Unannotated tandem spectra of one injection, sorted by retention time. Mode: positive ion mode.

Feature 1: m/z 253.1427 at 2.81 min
- major (25-100%): 197.119, 177.087, 204.063, 219.102, 150.100, 191.101, 211.075, 133.100, 143.087, 239.992

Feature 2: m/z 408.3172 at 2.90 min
- major (25-100%): 390.246, 372.234, 391.250
- moderate (5-25%): 373.238, 392.236, 195.114, 121.101, 288.177, 361.196, 329.168

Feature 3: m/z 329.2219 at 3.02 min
- major (25-100%): 327.157, 267.130, 214.072, 279.165, 205.080, 154.995, 189.072, 326.933, 179.113, 287.154

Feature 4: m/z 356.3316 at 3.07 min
- major (25-100%): 313.181, 314.181, 161.066, 349.103, 147.095, 206.115, 295.119, 276.224, 331.196, 140.142

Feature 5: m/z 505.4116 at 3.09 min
- major (25-100%): 339.100, 377.075, 469.281, 184.047, 198.096, 369.142, 275.167, 371.214, 445.017, 213.147

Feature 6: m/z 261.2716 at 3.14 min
- major (25-100%): 105.070, 148.976, 259.121, 200.109, 219.097, 150.141, 104.059, 206.175, 222.056, 259.217

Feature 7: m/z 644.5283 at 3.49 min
- major (25-100%): 429.508, 304.190, 578.384, 159.141, 93.071, 155.100, 270.990, 642.425, 210.127, 306.833

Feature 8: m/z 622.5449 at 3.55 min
- major (25-100%): 266.174, 379.261
- moderate (5-25%): 125.096, 605.421, 492.341, 153.090, 238.182, 288.929, 267.181, 308.212

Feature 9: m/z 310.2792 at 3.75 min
- major (25-100%): 123.123, 98.859, 230.250, 291.199, 230.886, 183.072, 125.943, 235.905, 268.183, 230.959

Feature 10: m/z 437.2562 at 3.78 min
- major (25-100%): 290.158, 411.115, 333.229, 137.023, 195.079, 405.234, 325.096, 400.263, 239.162, 133.080

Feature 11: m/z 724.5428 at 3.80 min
- major (25-100%): 437.193, 438.195
- moderate (5-25%): 439.201
- minor (0-5%): 434.293

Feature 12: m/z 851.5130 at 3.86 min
- major (25-100%): 437.191, 438.194
- moderate (5-25%): 439.197, 793.609, 147.038, 452.239, 434.197, 555.216, 640.145, 825.996

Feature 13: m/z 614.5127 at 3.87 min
- major (25-100%): 456.315, 457.315, 365.248, 438.200, 405.251, 612.406, 303.203, 366.259, 506.182, 335.052

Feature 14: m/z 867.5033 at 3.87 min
- major (25-100%): 453.168, 454.171
- moderate (5-25%): 455.165, 437.189, 456.165, 707.684
- minor (0-5%): 791.431, 144.054, 622.185, 439.206

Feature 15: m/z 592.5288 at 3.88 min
- major (25-100%): 250.179, 363.264
- moderate (5-25%): 251.184, 575.415, 222.183, 364.268, 365.265, 576.413, 437.187, 95.087

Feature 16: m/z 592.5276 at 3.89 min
- major (25-100%): 250.180, 363.265, 575.418
- moderate (5-25%): 251.184, 364.268, 576.421, 222.187, 462.329, 223.192
- minor (0-5%): 549.040

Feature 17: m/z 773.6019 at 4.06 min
- major (25-100%): 771.450, 770.438, 179.135, 525.345, 133.986, 373.212, 731.956, 497.227, 717.765, 303.208

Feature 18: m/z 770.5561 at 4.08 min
- major (25-100%): 767.517, 216.919, 495.707, 666.736, 190.119, 431.230, 457.182, 158.960, 586.100, 735.508

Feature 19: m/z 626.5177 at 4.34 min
- major (25-100%): 283.123, 168.961, 324.714, 449.102, 128.948, 249.157, 479.109, 608.431, 172.863, 582.350

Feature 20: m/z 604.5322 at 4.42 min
- major (25-100%): 248.165, 135.080, 361.250, 474.331, 220.168
- moderate (5-25%): 249.168, 362.251, 510.149, 587.413, 475.340

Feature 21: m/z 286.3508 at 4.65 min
- major (25-100%): 253.096
- moderate (5-25%): 269.091, 267.092, 284.294, 115.032, 155.107, 251.078, 160.114, 200.063, 231.071

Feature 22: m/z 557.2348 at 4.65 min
- major (25-100%): 289.073, 291.071, 253.097, 290.078
- moderate (5-25%): 292.075, 254.097, 255.096, 293.067, 369.176, 499.160

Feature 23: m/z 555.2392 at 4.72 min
- major (25-100%): 289.073, 291.069, 253.095, 290.074
- moderate (5-25%): 254.098, 293.065, 292.075, 255.093, 179.117
- minor (0-5%): 406.232

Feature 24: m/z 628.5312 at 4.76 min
- major (25-100%): 313.178, 353.169, 357.145, 190.119, 409.197, 559.048, 295.175, 163.083, 290.175, 473.288

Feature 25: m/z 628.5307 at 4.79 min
- major (25-100%): 142.086, 313.184, 486.987, 482.965, 409.205, 295.174, 497.365, 230.159, 266.185, 419.269

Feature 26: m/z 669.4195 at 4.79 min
- major (25-100%): 357.145, 358.148
- moderate (5-25%): 359.140, 375.156, 567.278, 616.717, 253.156, 498.213, 666.453, 243.102

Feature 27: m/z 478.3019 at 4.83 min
- major (25-100%): 369.140, 351.128, 429.182, 428.182, 392.160, 250.179, 410.169, 370.140, 405.160, 357.143

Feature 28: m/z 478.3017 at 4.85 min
- major (25-100%): 250.178, 410.167, 351.130, 387.161, 388.151, 405.158, 431.161, 430.177, 369.142, 413.173

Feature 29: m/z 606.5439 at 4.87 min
- major (25-100%): 250.180, 363.262
- moderate (5-25%): 476.346, 589.435, 251.186, 364.266, 590.443, 222.181, 477.351, 291.197

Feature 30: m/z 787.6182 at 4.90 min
- major (25-100%): 357.146, 341.215, 633.908, 405.166, 566.222, 722.364, 784.393, 524.529, 301.173, 599.339

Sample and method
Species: Cyanobacteria
Instrument: maXis
Preparation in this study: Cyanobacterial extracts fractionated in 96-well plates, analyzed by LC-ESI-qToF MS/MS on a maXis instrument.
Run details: method: LC-ESI-qToF MS/MS, maXis
Title: Cyanobacteria
MassIVE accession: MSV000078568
